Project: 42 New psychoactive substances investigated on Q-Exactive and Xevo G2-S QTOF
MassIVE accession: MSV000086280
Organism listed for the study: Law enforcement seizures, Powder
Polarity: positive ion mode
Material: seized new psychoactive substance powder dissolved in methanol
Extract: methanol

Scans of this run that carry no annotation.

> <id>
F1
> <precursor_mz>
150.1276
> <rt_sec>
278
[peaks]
x 128.019; h 100
x 150.128; h 59
x 89.060; h 46
x 100.025; h 42
x 146.030; h 26
x 105.004; h 22
x 118.035; h 18
x 86.994; h 15
x 82.015; h 10
x 110.010; h 10
x 134.060; h 10
x 129.021; h 9
x 68.984; h 5
x 101.027; h 5

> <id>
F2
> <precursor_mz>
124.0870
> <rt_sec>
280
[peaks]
x 124.087; h 100
x 122.097; h 56
x 79.018; h 14
x 84.961; h 9
x 88.024; h 7
x 56.966; h 7
x 81.071; h 3
x 83.061; h 3
x 106.066; h 2

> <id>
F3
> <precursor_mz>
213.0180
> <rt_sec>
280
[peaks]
x 84.960; h 100
x 88.953; h 83
x 143.997; h 34
x 147.990; h 31
x 106.965; h 22
x 88.077; h 20
x 125.988; h 19
x 102.972; h 17
x 129.981; h 14
x 107.087; h 4
x 195.124; h 4
x 170.960; h 4

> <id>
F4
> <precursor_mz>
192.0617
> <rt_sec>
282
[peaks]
x 128.019; h 100
x 146.030; h 21
x 100.025; h 16
x 129.022; h 15
x 130.018; h 12
x 110.009; h 12
x 86.994; h 7
x 105.004; h 7
x 151.036; h 6
x 82.015; h 6
x 118.035; h 5
x 59.050; h 5

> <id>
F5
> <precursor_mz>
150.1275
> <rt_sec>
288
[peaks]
x 128.019; h 100
x 150.128; h 63
x 89.060; h 43
x 100.025; h 39
x 146.030; h 25
x 105.004; h 20
x 118.035; h 17
x 86.993; h 14
x 134.060; h 12
x 110.010; h 10
x 82.015; h 10
x 129.022; h 8
x 68.984; h 5

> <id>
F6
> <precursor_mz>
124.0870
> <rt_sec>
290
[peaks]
x 124.087; h 100
x 122.097; h 63
x 79.019; h 17
x 88.024; h 16
x 84.961; h 8
x 56.966; h 6
x 83.062; h 3
x 106.067; h 3

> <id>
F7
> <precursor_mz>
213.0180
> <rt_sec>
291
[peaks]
x 84.960; h 100
x 88.953; h 82
x 143.999; h 37
x 88.076; h 22
x 147.990; h 22
x 106.964; h 20
x 125.986; h 20
x 102.972; h 15
x 129.980; h 7

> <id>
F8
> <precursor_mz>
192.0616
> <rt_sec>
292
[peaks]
x 128.019; h 100
x 146.030; h 22
x 129.022; h 16
x 100.025; h 15
x 130.017; h 13
x 110.010; h 11
x 105.004; h 8
x 151.036; h 6
x 86.994; h 6
x 118.035; h 5
x 59.050; h 5
x 82.014; h 4

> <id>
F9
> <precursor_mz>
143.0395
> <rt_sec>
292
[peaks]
x 121.966; h 100
x 62.930; h 14
x 79.019; h 11
x 103.956; h 8
x 88.024; h 7
x 59.061; h 4

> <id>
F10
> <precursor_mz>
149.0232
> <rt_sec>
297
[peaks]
x 123.965; h 100
x 128.019; h 42
x 64.928; h 23
x 100.025; h 17
x 89.061; h 16
x 146.030; h 9
x 105.004; h 9
x 149.025; h 9
x 146.982; h 7
x 118.035; h 7
x 105.955; h 6
x 110.010; h 4
x 124.969; h 4

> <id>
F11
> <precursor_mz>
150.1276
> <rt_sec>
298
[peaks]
x 128.019; h 100
x 150.128; h 65
x 89.060; h 42
x 100.025; h 41
x 146.030; h 25
x 105.004; h 21
x 118.035; h 17
x 86.993; h 16
x 129.022; h 12
x 110.009; h 10
x 134.061; h 10
x 82.014; h 9
x 101.027; h 6
x 68.984; h 6

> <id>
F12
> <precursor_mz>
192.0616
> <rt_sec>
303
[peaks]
x 128.019; h 100
x 146.030; h 23
x 129.022; h 16
x 100.025; h 14
x 110.010; h 12
x 130.019; h 11
x 151.036; h 7
x 105.004; h 7
x 86.994; h 6
x 118.037; h 6
x 82.015; h 5
x 59.050; h 5

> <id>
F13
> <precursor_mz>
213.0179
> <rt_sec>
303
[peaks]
x 88.953; h 100
x 84.960; h 91
x 143.997; h 38
x 88.076; h 27
x 147.992; h 25
x 125.988; h 20
x 106.965; h 19
x 102.972; h 15
x 129.981; h 8
x 171.151; h 5
x 135.119; h 5
x 89.061; h 4

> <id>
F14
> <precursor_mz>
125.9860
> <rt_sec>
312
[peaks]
x 124.087; h 100
x 84.961; h 21
x 124.078; h 16
x 81.071; h 14

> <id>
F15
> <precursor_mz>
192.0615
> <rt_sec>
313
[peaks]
x 128.019; h 100
x 146.030; h 24
x 100.025; h 16
x 129.022; h 15
x 110.009; h 12
x 130.019; h 12
x 105.004; h 8
x 86.994; h 7
x 151.036; h 6
x 82.014; h 6
x 118.037; h 5
x 59.050; h 5

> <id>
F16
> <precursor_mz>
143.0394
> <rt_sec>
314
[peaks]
x 121.966; h 100
x 79.019; h 19
x 88.024; h 16
x 62.930; h 14
x 103.957; h 8

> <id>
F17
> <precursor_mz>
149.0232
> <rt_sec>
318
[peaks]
x 123.965; h 100
x 128.021; h 40
x 64.928; h 23
x 100.026; h 15
x 89.061; h 11
x 105.004; h 10
x 146.030; h 9
x 149.024; h 8
x 118.037; h 6
x 146.982; h 6
x 124.969; h 5
x 110.011; h 5
x 105.955; h 5
x 86.994; h 5

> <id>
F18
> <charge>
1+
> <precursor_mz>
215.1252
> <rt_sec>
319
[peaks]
x 215.125; h 100
x 84.960; h 55
x 155.072; h 29
x 173.083; h 29
x 111.045; h 14
x 92.951; h 13
x 88.077; h 13
x 143.997; h 9
x 181.124; h 9
x 90.074; h 7
x 84.864; h 6
x 72.899; h 6
x 72.903; h 5
x 54.945; h 5

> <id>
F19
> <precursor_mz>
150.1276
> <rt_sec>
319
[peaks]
x 128.019; h 100
x 150.128; h 74
x 89.060; h 52
x 100.025; h 41
x 146.030; h 25
x 105.005; h 21
x 86.993; h 18
x 118.035; h 16
x 110.010; h 12
x 134.060; h 12
x 129.022; h 11
x 82.014; h 10
x 68.984; h 8
x 148.114; h 5

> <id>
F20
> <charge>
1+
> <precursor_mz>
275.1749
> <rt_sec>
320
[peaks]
x 86.097; h 100
x 160.078; h 32
x 170.959; h 12
x 275.178; h 11
x 92.115; h 6
x 201.963; h 5
x 69.891; h 5

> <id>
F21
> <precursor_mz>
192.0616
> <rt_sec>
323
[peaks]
x 128.019; h 100
x 146.030; h 24
x 129.022; h 16
x 100.025; h 15
x 110.010; h 12
x 130.019; h 12
x 86.994; h 9
x 105.004; h 8
x 151.036; h 6
x 82.015; h 5
x 118.035; h 5
x 147.033; h 4
x 59.050; h 4

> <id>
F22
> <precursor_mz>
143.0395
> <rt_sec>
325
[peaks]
x 121.966; h 100
x 79.019; h 16
x 88.024; h 14
x 62.930; h 12
x 103.957; h 7

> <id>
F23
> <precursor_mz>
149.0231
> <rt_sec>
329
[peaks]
x 123.965; h 100
x 128.019; h 37
x 64.928; h 17
x 100.025; h 13
x 89.060; h 12
x 105.004; h 9
x 146.030; h 9
x 149.023; h 7
x 146.980; h 6
x 105.954; h 6
x 118.035; h 6
x 86.994; h 5
x 82.015; h 4

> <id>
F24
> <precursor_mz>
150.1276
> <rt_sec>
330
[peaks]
x 128.019; h 100
x 150.128; h 66
x 89.060; h 42
x 100.025; h 40
x 146.030; h 24
x 105.004; h 20
x 118.035; h 14
x 82.014; h 14
x 86.994; h 13
x 110.010; h 10
x 129.021; h 9
x 134.060; h 8
x 123.015; h 5
x 147.032; h 4

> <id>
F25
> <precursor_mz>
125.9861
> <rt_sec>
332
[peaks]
x 124.087; h 100
x 124.078; h 18
x 84.961; h 18
x 124.041; h 6

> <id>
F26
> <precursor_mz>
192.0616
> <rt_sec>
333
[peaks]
x 128.019; h 100
x 146.030; h 23
x 129.022; h 17
x 100.025; h 16
x 110.010; h 14
x 130.018; h 12
x 105.004; h 8
x 151.036; h 7
x 86.994; h 7
x 59.050; h 5
x 82.014; h 5
x 118.035; h 5

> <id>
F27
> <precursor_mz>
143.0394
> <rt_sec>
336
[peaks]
x 121.966; h 100
x 79.018; h 21
x 88.024; h 16
x 62.930; h 12
x 103.957; h 8

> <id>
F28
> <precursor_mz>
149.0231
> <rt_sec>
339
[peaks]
x 123.964; h 100
x 128.019; h 38
x 64.928; h 24
x 100.025; h 16
x 89.060; h 10
x 146.032; h 10
x 105.004; h 8
x 149.023; h 8
x 105.954; h 7
x 118.036; h 6
x 86.994; h 6
x 124.969; h 5
x 146.982; h 4

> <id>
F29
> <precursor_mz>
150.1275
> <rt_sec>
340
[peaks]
x 128.019; h 100
x 150.128; h 78
x 89.060; h 45
x 100.025; h 41
x 146.032; h 24
x 105.004; h 21
x 118.035; h 15
x 86.994; h 14
x 82.015; h 11
x 129.022; h 10
x 134.062; h 9
x 110.009; h 9
x 68.984; h 5

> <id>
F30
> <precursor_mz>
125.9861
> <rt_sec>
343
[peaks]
x 124.087; h 100
x 84.960; h 25
x 124.078; h 14
x 81.071; h 6
x 84.956; h 6
x 58.066; h 4

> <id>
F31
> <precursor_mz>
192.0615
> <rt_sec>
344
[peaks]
x 128.019; h 100
x 146.030; h 22
x 100.025; h 15
x 129.022; h 15
x 110.010; h 12
x 130.017; h 11
x 86.994; h 8
x 151.035; h 7
x 105.004; h 6
x 82.014; h 6
x 118.035; h 6
x 59.050; h 4

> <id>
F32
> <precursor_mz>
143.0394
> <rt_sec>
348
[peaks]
x 121.966; h 100
x 62.930; h 15
x 79.019; h 14
x 88.024; h 10
x 103.957; h 8

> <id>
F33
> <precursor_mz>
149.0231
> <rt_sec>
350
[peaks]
x 123.964; h 100
x 128.021; h 31
x 64.928; h 22
x 100.025; h 15
x 89.060; h 11
x 146.032; h 9
x 105.004; h 8
x 149.024; h 7
x 146.982; h 6
x 110.010; h 5
x 105.955; h 5
x 86.994; h 5
x 124.969; h 4
x 82.015; h 4

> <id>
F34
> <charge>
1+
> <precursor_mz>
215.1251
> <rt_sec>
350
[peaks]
x 215.125; h 100
x 84.961; h 37
x 155.072; h 30
x 92.951; h 24
x 173.083; h 19
x 111.045; h 10
x 102.972; h 9
x 181.125; h 7
x 81.071; h 5

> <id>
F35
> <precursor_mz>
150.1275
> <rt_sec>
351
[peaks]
x 128.019; h 100
x 150.128; h 84
x 89.060; h 54
x 100.025; h 45
x 105.004; h 24
x 146.030; h 24
x 118.035; h 18
x 86.993; h 16
x 82.014; h 15
x 110.010; h 13
x 134.060; h 11
x 129.020; h 9
x 68.983; h 5

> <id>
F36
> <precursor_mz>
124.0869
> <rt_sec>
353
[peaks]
x 124.087; h 100
x 122.097; h 69
x 79.019; h 7
x 88.025; h 7
x 84.961; h 6
x 56.966; h 3

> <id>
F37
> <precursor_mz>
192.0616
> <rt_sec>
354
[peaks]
x 128.019; h 100
x 146.030; h 23
x 100.025; h 16
x 129.022; h 15
x 110.010; h 12
x 130.018; h 11
x 105.004; h 7
x 86.994; h 7
x 151.036; h 7
x 82.014; h 5
x 118.035; h 5
x 147.031; h 4

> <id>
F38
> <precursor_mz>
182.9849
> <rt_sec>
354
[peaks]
x 84.960; h 100
x 113.964; h 74
x 98.985; h 28
x 131.974; h 26
x 143.997; h 26
x 102.971; h 22
x 159.970; h 16
x 141.961; h 11
x 125.988; h 10
x 127.017; h 10
x 120.983; h 7
x 72.938; h 7
x 162.009; h 7

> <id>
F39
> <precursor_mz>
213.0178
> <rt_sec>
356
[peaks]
x 88.953; h 100
x 84.960; h 84
x 143.997; h 25
x 88.076; h 22
x 147.992; h 21
x 129.981; h 18
x 125.988; h 17
x 106.965; h 16
x 102.972; h 15
x 180.925; h 4

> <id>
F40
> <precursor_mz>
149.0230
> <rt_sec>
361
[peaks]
x 123.965; h 100
x 128.019; h 39
x 64.928; h 22
x 100.025; h 15
x 146.030; h 10
x 89.061; h 10
x 105.005; h 7
x 149.023; h 7
x 105.954; h 6
x 118.035; h 6
x 146.982; h 6
x 124.969; h 5
x 86.994; h 5
x 82.015; h 5

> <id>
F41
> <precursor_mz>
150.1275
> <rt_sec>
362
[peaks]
x 128.019; h 100
x 150.128; h 77
x 89.060; h 42
x 100.025; h 38
x 146.030; h 26
x 105.004; h 23
x 86.994; h 15
x 118.037; h 14
x 134.060; h 11
x 110.010; h 10
x 82.014; h 9
x 129.021; h 9
x 68.984; h 7
x 123.016; h 5

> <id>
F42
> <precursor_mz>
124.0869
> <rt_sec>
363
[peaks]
x 124.087; h 100
x 122.097; h 69
x 79.019; h 12
x 88.024; h 11
x 84.961; h 6
x 106.066; h 3
x 83.062; h 3

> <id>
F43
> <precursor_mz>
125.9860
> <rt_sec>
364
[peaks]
x 124.087; h 100
x 84.961; h 18
x 124.078; h 17
x 81.071; h 6
x 83.062; h 4

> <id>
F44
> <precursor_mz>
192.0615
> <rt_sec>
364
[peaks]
x 128.019; h 100
x 146.030; h 25
x 129.020; h 17
x 100.025; h 16
x 130.017; h 12
x 110.009; h 12
x 105.004; h 8
x 86.994; h 7
x 151.036; h 7
x 82.014; h 5
x 118.035; h 5

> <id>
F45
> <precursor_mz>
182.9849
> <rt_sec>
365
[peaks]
x 84.960; h 100
x 113.964; h 62
x 131.974; h 26
x 98.985; h 24
x 143.997; h 23
x 102.971; h 18
x 159.971; h 18
x 125.987; h 11
x 141.959; h 11
x 127.017; h 10
x 72.938; h 10
x 123.082; h 7

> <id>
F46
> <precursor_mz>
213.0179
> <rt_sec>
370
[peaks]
x 88.953; h 100
x 84.960; h 80
x 147.992; h 26
x 143.997; h 26
x 88.077; h 25
x 125.988; h 20
x 106.965; h 18
x 129.981; h 15
x 102.972; h 7
x 162.009; h 6
x 135.118; h 5
x 177.129; h 4

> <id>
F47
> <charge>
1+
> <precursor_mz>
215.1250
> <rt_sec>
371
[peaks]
x 215.125; h 100
x 84.961; h 37
x 155.072; h 27
x 173.083; h 23
x 92.951; h 15
x 213.148; h 11
x 181.124; h 11
x 88.077; h 10
x 111.045; h 8
x 143.998; h 7
x 132.904; h 6
x 83.050; h 6
x 184.802; h 6
x 97.134; h 6

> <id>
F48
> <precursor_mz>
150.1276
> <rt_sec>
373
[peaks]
x 128.019; h 100
x 150.128; h 74
x 89.060; h 50
x 100.025; h 40
x 146.030; h 25
x 105.004; h 23
x 118.035; h 16
x 110.009; h 13
x 82.014; h 12
x 134.060; h 12
x 86.994; h 11
x 129.022; h 10
x 68.984; h 6

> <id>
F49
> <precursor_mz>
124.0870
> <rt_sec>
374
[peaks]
x 124.087; h 100
x 122.097; h 72
x 88.024; h 18
x 79.019; h 15
x 84.961; h 6
x 56.966; h 6

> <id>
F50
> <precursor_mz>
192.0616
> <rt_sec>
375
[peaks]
x 128.019; h 100
x 146.030; h 20
x 100.025; h 16
x 129.022; h 15
x 110.010; h 13
x 130.018; h 11
x 86.994; h 8
x 105.004; h 8
x 151.035; h 8
x 82.015; h 5
x 118.035; h 5

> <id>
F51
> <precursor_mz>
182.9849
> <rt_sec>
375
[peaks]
x 84.960; h 100
x 113.964; h 54
x 131.974; h 25
x 143.999; h 21
x 98.985; h 21
x 102.971; h 19
x 159.971; h 14
x 141.961; h 11
x 125.986; h 11
x 127.017; h 8
x 72.939; h 8
x 90.949; h 6

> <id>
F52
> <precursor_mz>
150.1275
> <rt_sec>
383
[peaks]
x 128.019; h 100
x 150.128; h 86
x 89.060; h 44
x 100.025; h 39
x 146.030; h 20
x 105.004; h 20
x 118.035; h 16
x 82.015; h 13
x 86.994; h 12
x 110.009; h 11
x 134.060; h 10
x 129.021; h 9
x 68.984; h 7
x 123.016; h 5

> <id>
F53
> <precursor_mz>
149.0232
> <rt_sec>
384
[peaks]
x 123.965; h 100
x 128.019; h 26
x 64.928; h 21
x 100.025; h 12
x 89.061; h 10
x 146.032; h 7
x 105.004; h 6
x 105.955; h 6
x 124.969; h 6
x 149.024; h 6
x 146.980; h 6
x 86.994; h 4

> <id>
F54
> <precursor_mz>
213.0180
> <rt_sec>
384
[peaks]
x 88.953; h 100
x 84.960; h 67
x 147.990; h 29
x 143.997; h 25
x 106.965; h 19
x 88.077; h 17
x 102.972; h 14
x 129.981; h 13
x 125.988; h 13

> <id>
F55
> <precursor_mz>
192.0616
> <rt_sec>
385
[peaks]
x 128.019; h 100
x 146.030; h 21
x 129.022; h 16
x 100.025; h 14
x 110.010; h 12
x 130.019; h 12
x 86.994; h 7
x 151.035; h 7
x 105.004; h 7
x 82.015; h 6
x 59.050; h 5
x 118.035; h 4

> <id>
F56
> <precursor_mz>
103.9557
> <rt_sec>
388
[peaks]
x 102.128; h 100
x 64.017; h 21
x 74.097; h 13

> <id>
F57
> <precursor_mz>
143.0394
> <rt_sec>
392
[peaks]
x 121.966; h 100
x 62.930; h 15
x 79.019; h 10
x 88.024; h 9
x 103.957; h 8

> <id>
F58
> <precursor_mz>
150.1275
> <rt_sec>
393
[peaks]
x 128.019; h 100
x 150.128; h 95
x 89.060; h 49
x 100.026; h 43
x 146.030; h 30
x 105.004; h 26
x 118.035; h 18
x 86.994; h 15
x 82.015; h 14
x 134.060; h 13
x 110.009; h 11
x 129.022; h 11
x 68.983; h 6
x 123.965; h 4

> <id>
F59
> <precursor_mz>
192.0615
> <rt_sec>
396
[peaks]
x 128.019; h 100
x 146.030; h 24
x 129.020; h 16
x 100.025; h 15
x 110.009; h 12
x 130.018; h 12
x 105.004; h 7
x 151.035; h 7
x 86.993; h 7
x 82.015; h 5
x 118.035; h 5
x 59.050; h 4
x 147.033; h 4

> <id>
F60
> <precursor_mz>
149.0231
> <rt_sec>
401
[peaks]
x 123.964; h 100
x 128.019; h 33
x 64.928; h 22
x 100.025; h 11
x 89.060; h 9
x 146.030; h 8
x 146.982; h 7
x 149.023; h 7
x 105.004; h 6
x 105.955; h 5
x 118.036; h 4
x 110.010; h 4
x 82.015; h 4
